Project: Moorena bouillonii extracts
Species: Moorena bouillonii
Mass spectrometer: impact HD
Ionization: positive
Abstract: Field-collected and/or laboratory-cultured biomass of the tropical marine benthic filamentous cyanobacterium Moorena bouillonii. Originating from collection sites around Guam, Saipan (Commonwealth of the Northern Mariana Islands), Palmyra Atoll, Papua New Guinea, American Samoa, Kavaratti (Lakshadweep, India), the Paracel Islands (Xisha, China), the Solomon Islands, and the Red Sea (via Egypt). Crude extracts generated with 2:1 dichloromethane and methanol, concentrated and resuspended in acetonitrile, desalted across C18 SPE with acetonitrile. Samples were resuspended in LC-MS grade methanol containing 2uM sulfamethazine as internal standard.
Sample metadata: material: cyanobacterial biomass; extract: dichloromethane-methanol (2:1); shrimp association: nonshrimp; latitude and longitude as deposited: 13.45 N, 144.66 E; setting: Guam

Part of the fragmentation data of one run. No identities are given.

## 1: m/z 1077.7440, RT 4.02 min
[553.3626,6],[552.3605,24],[551.3654,24],[550.3621,76],[516.3907,5],[515.3882,30],[514.3848,100]

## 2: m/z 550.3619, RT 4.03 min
[516.3905,5],[515.3878,30],[514.3845,100],[429.3125,11],[428.3088,38]

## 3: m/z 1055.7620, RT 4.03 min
[530.3782,13],[529.3828,13],[528.3797,43],[510.3687,10],[495.3589,8],[494.3556,31],[493.3607,30],[492.3575,100],[456.3797,7],[442.3041,8],[323.2043,11],[277.2404,5],[259.2290,4],[170.1334,15]

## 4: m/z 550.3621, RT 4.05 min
[516.3898,6],[515.3875,31],[514.3843,100],[429.3122,10],[428.3087,38]

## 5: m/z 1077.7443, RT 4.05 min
[553.3626,6],[552.3604,24],[551.3651,24],[550.3619,74],[516.3911,5],[515.3881,30],[514.3848,100]

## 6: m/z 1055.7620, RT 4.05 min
[530.3784,15],[529.3831,15],[528.3796,47],[510.3687,11],[495.3586,8],[494.3560,32],[493.3610,32],[492.3578,100],[456.3793,7],[442.3046,8],[323.2045,12],[277.2407,5],[259.2290,5],[170.1337,15]

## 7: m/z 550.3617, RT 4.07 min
[516.3896,5],[515.3875,30],[514.3840,100],[429.3119,10],[428.3082,37]

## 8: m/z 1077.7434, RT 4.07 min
[553.3627,6],[552.3602,23],[551.3650,24],[550.3619,74],[516.3909,5],[515.3878,29],[514.3846,100]

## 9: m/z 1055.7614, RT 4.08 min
[530.3779,14],[529.3827,14],[528.3793,44],[510.3684,10],[495.3585,8],[494.3559,32],[493.3609,30],[492.3575,100],[456.3799,7],[442.3036,9],[323.2042,12],[277.2407,5],[259.2293,5],[170.1334,15]

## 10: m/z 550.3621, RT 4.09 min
[516.3904,6],[515.3876,31],[514.3843,100],[429.3119,11],[428.3086,41]

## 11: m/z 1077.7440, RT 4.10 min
[553.3618,6],[552.3602,21],[551.3647,21],[550.3617,65],[516.3910,5],[515.3877,30],[514.3845,100]

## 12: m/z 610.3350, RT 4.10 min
[610.3347,100],[608.3203,4],[592.3233,10],[463.2820,12],[462.2788,41],[457.1978,8],[456.1949,32],[444.2676,13],[400.1670,7],[348.2068,5],[330.1952,14],[309.1393,5],[308.1371,29],[194.0607,8]

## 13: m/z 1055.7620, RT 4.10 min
[550.3618,10],[530.3786,17],[529.3829,13],[528.3788,34],[514.3846,14],[510.3694,12],[494.3568,33],[493.3607,31],[492.3575,100],[326.1980,58],[323.2046,16],[294.1706,19],[213.1065,15],[170.1335,19]

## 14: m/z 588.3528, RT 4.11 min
[571.3442,38],[570.3414,93],[379.1878,24],[378.1843,100],[376.1687,13],[290.1999,13],[262.2034,45],[193.1402,25],[165.1429,55],[131.0240,12],[123.0910,11],[114.0276,12],[109.0737,26],[70.0314,15]

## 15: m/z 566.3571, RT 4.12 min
[566.3567,6],[564.4219,8],[532.3864,6],[531.3830,33],[530.3795,100],[478.3473,4],[445.3076,11],[444.3041,43]

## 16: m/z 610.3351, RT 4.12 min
[610.3340,100],[593.3256,4],[592.3243,11],[463.2821,11],[462.2789,41],[457.1987,9],[456.1952,31],[444.2683,11],[400.1662,6],[348.2068,5],[330.1942,13],[309.1392,4],[308.1363,27],[194.0600,8]

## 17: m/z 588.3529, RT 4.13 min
[571.3451,36],[570.3416,99],[422.2842,11],[379.1872,24],[378.1834,100],[376.1682,15],[290.2001,12],[262.2029,43],[193.1404,22],[165.1427,58],[116.0437,13],[114.0277,11],[109.0735,23],[70.0312,14]

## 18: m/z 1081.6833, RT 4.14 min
[1081.6818,100],[1079.6643,2],[610.3354,2],[568.3564,3],[567.3618,2],[566.3563,6],[553.3639,3],[552.3597,9],[551.3650,7],[550.3613,15],[531.3840,3],[530.3793,7],[515.3885,6],[514.3848,15]

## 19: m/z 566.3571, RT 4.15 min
[566.3569,6],[564.4212,7],[532.3858,6],[531.3828,31],[530.3794,100],[478.3473,4],[445.3075,12],[444.3038,41]

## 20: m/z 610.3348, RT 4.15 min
[610.3346,100],[593.3270,4],[592.3242,9],[463.2818,11],[462.2787,39],[457.1976,8],[456.1943,30],[444.2678,12],[400.1668,7],[348.2067,4],[330.1946,14],[309.1392,4],[308.1362,26],[194.0607,8]

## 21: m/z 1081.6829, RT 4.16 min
[1081.6818,100],[568.3530,5],[567.3605,5],[566.3563,12],[553.3615,13],[552.3605,47],[551.3649,37],[550.3616,79],[531.3843,4],[530.3798,12],[516.3935,7],[515.3878,31],[514.3837,73]

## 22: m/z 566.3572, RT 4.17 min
[566.3566,7],[564.4222,6],[532.3858,6],[531.3830,33],[530.3798,100],[528.3633,4],[445.3074,12],[444.3043,40]

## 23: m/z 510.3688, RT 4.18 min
[510.3671,18],[494.3550,25],[493.3598,23],[492.3562,62],[456.3788,20],[424.2947,27],[366.2473,22],[340.2316,26],[330.2689,38],[305.2570,23],[304.2528,100],[161.0746,18],[153.1051,29],[135.0560,38]

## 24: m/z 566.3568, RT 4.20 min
[566.3564,6],[564.4213,4],[532.3867,6],[531.3826,33],[530.3795,100],[528.3624,6],[445.3075,11],[444.3040,40]

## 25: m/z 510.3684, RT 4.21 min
[494.3559,22],[493.3605,18],[492.3566,59],[456.3790,21],[424.2939,28],[366.2485,20],[340.2315,26],[330.2699,34],[305.2557,20],[304.2530,100],[161.0743,17],[153.1049,28],[135.0559,33],[105.0417,16]

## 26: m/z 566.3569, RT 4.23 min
[566.3564,7],[532.3871,6],[531.3830,34],[530.3798,100],[528.3633,10],[445.3076,10],[444.3043,36]

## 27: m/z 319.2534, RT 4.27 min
[277.2036,27],[149.1105,30],[147.0939,32],[135.0928,55],[133.0768,30],[121.0751,65],[119.0588,30],[107.0572,66],[105.0417,44],[95.0550,35],[93.0395,100],[91.0242,42],[81.0378,25],[79.0219,43]

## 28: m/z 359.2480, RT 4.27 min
[359.2465,100],[304.2910,5],[217.0850,6],[171.0984,5],[125.0738,6],[123.0922,6],[117.0445,7],[109.0718,7],[107.0577,6],[105.0394,9],[95.0562,10],[91.0255,10],[83.0551,7],[81.0364,6]

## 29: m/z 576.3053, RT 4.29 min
[576.3057,100],[544.3349,8],[490.2485,18],[489.2533,14],[488.2511,57],[470.2382,18],[382.1884,11],[381.1923,7],[380.1889,39],[350.1600,10],[348.1624,29],[186.0394,7],[170.1338,8],[153.1048,8]

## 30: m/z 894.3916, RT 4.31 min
[894.3924,16],[625.1888,32],[623.1890,30],[499.0876,17],[498.0855,70],[497.0891,18],[496.0874,75],[482.3559,17],[398.3039,18],[397.3001,65],[213.1433,43],[182.0980,20],[156.0799,100],[128.0820,30]

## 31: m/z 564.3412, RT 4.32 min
[564.3461,7],[532.3917,5],[531.3823,7],[530.3781,29],[529.3666,33],[528.3635,100],[500.3693,7],[444.3017,10],[443.2929,13],[442.2890,48],[414.2934,4],[304.1418,14],[218.0629,5],[210.1289,8]

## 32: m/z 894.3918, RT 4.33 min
[625.1882,28],[623.1891,28],[499.0879,16],[498.0848,63],[497.0892,16],[496.0870,66],[398.3027,16],[397.2996,64],[270.1935,17],[243.1557,16],[213.1431,44],[182.0984,21],[156.0798,100],[128.0818,29]

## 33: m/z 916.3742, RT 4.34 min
[916.3730,100],[914.3741,89],[762.2359,7],[760.2381,7],[647.1709,5],[645.1742,5],[290.1631,5]

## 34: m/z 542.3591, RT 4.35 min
[337.1817,7],[264.1451,20],[212.1102,17],[196.0786,15],[194.0998,8],[170.1322,12],[154.1087,9],[153.1052,100],[135.0924,10],[127.0131,19],[112.0123,17],[111.0533,7],[107.0584,7],[85.0339,22]

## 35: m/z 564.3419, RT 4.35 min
[564.3455,7],[562.3376,7],[532.3939,8],[531.3792,6],[530.3794,26],[529.3672,33],[528.3640,100],[500.3681,6],[444.3018,10],[443.2912,15],[442.2889,46],[414.2940,6],[304.1416,15],[210.1288,7]

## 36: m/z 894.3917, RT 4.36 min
[625.1876,26],[623.1895,28],[516.4007,15],[499.0877,16],[498.0850,65],[497.0901,15],[496.0871,65],[397.2996,65],[270.1934,17],[243.1559,16],[213.1430,40],[182.0983,23],[156.0798,100],[128.0820,27]

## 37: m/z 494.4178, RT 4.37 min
[459.3974,14],[458.3950,46],[306.2686,14],[289.2412,27],[280.2594,20],[279.2562,100],[261.2448,25],[170.1332,20],[153.1052,19],[135.0559,25],[111.0529,17],[109.0733,11],[107.0574,11],[95.0558,17]

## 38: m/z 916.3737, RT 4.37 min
[916.3728,100],[914.3743,91],[762.2340,7],[760.2375,8],[647.1711,4],[645.1735,5],[517.4022,7],[516.3992,17],[417.2683,6],[290.1632,13],[134.0717,4]

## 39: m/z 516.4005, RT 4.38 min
[516.3996,100],[432.3307,3],[431.3278,18],[430.3241,60]

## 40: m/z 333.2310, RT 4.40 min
[333.2301,100],[292.1836,5],[291.1815,29],[275.1882,7],[224.1121,22],[219.1585,17],[145.0796,5],[133.0756,8],[131.0611,7],[121.0739,5],[119.0588,11],[107.0570,6],[105.0405,8],[93.0404,8]

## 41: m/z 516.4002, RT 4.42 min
[516.4000,100],[432.3301,3],[431.3280,17],[430.3241,58]

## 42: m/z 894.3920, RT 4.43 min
[625.1882,21],[623.1891,26],[517.4026,17],[516.3993,53],[498.0847,60],[496.0858,59],[413.0303,18],[400.3112,27],[397.2998,53],[243.1552,16],[213.1428,41],[182.0981,18],[156.0796,100],[128.0815,23]

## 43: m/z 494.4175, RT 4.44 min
[459.3988,15],[458.3952,37],[306.2684,14],[289.2411,27],[280.2596,20],[279.2561,100],[261.2443,22],[170.1333,20],[153.1049,17],[135.0560,25],[111.0528,21],[109.0735,14],[107.0577,13],[95.0559,18]

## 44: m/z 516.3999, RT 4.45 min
[516.4001,100],[431.3280,17],[430.3238,57]

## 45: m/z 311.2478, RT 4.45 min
[251.1881,18],[223.1893,35],[155.0846,100],[149.1096,14],[141.1043,33],[135.0925,22],[125.0700,43],[121.0745,16],[113.0683,14],[109.0747,21],[97.0351,15],[95.0560,27],[93.0396,20],[81.0381,22]

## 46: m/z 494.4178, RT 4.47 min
[459.3985,13],[458.3944,35],[306.2681,15],[289.2405,28],[280.2598,19],[279.2563,100],[261.2444,23],[170.1332,21],[153.1048,18],[135.0560,28],[111.0529,22],[109.0736,14],[107.0580,15],[95.0560,24]

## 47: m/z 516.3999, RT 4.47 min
[516.4003,100],[432.3310,3],[431.3279,15],[430.3246,62]

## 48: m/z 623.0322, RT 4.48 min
[623.0322,100],[590.4394,14],[558.0165,28],[541.0079,10],[540.0046,86],[477.9865,32],[475.9911,19],[455.9833,15],[415.9672,10],[413.9716,11],[393.9652,17],[351.9538,6],[331.9449,10],[289.9325,6]

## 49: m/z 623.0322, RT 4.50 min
[623.0315,100],[590.4385,11],[558.0152,29],[541.0068,11],[540.0040,85],[477.9855,33],[475.9904,20],[455.9826,17],[415.9667,12],[413.9709,13],[393.9645,19],[351.9521,7],[331.9457,11],[289.9321,6]

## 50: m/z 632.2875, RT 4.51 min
[596.3105,7],[594.3122,8],[516.3894,6],[515.3871,31],[514.3842,100],[429.3115,8],[428.3089,28]

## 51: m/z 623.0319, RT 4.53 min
[623.0316,100],[590.4377,9],[558.0156,27],[541.0063,9],[540.0043,83],[477.9851,31],[475.9897,18],[455.9839,15],[415.9665,11],[413.9724,12],[393.9641,19],[353.9467,5],[351.9519,8],[331.9441,9]

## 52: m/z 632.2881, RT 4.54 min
[596.3113,8],[594.3123,8],[516.3912,6],[515.3881,34],[514.3846,100],[429.3115,8],[428.3082,33]

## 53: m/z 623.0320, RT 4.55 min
[623.0317,100],[558.0148,29],[541.0054,10],[540.0040,92],[477.9854,34],[475.9897,19],[455.9834,17],[415.9672,14],[413.9718,13],[395.9601,5],[393.9642,19],[351.9518,8],[331.9446,12],[289.9314,6]

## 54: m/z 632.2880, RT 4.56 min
[596.3093,7],[594.3113,8],[516.3904,6],[515.3872,33],[514.3842,100],[429.3116,9],[428.3085,32]

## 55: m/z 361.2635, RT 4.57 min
[361.2630,42],[290.2724,4],[250.0736,17],[247.0980,4],[233.0636,13],[232.0606,100],[205.0648,5],[204.0636,27],[177.0496,5],[117.0439,4],[105.0053,7]

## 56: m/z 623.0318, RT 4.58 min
[623.0325,100],[558.0156,30],[541.0079,9],[540.0044,90],[477.9858,34],[475.9906,19],[457.9803,5],[455.9834,17],[415.9666,13],[413.9709,12],[393.9644,20],[351.9518,8],[331.9457,9],[289.9317,7]

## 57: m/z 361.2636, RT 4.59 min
[361.2631,57],[250.0725,16],[233.0650,18],[232.0598,100],[205.0661,8],[204.0638,31],[203.0564,11],[177.0506,6],[133.0750,8],[131.0614,8],[117.0423,20],[107.0567,5],[105.0422,6],[105.0026,5]

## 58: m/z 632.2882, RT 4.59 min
[596.3107,6],[594.3133,6],[516.3898,6],[515.3887,36],[514.3843,100],[513.3725,5],[512.3695,6],[429.3114,11],[428.3087,36]

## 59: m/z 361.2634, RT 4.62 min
[361.2633,66],[290.2703,9],[250.0710,23],[247.0959,7],[233.0665,16],[232.0598,100],[205.0656,6],[204.0639,32],[203.0569,7],[179.0662,6],[118.0468,6],[117.0428,17],[109.0734,6],[105.0068,17]

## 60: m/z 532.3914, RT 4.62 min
[532.3943,100],[530.3756,9],[500.3678,7],[496.3718,23],[480.3552,10],[447.3239,17],[446.3188,64],[444.3787,18],[376.3105,9],[252.1459,8],[170.1335,8],[166.0654,17],[153.1047,23],[84.0496,7]
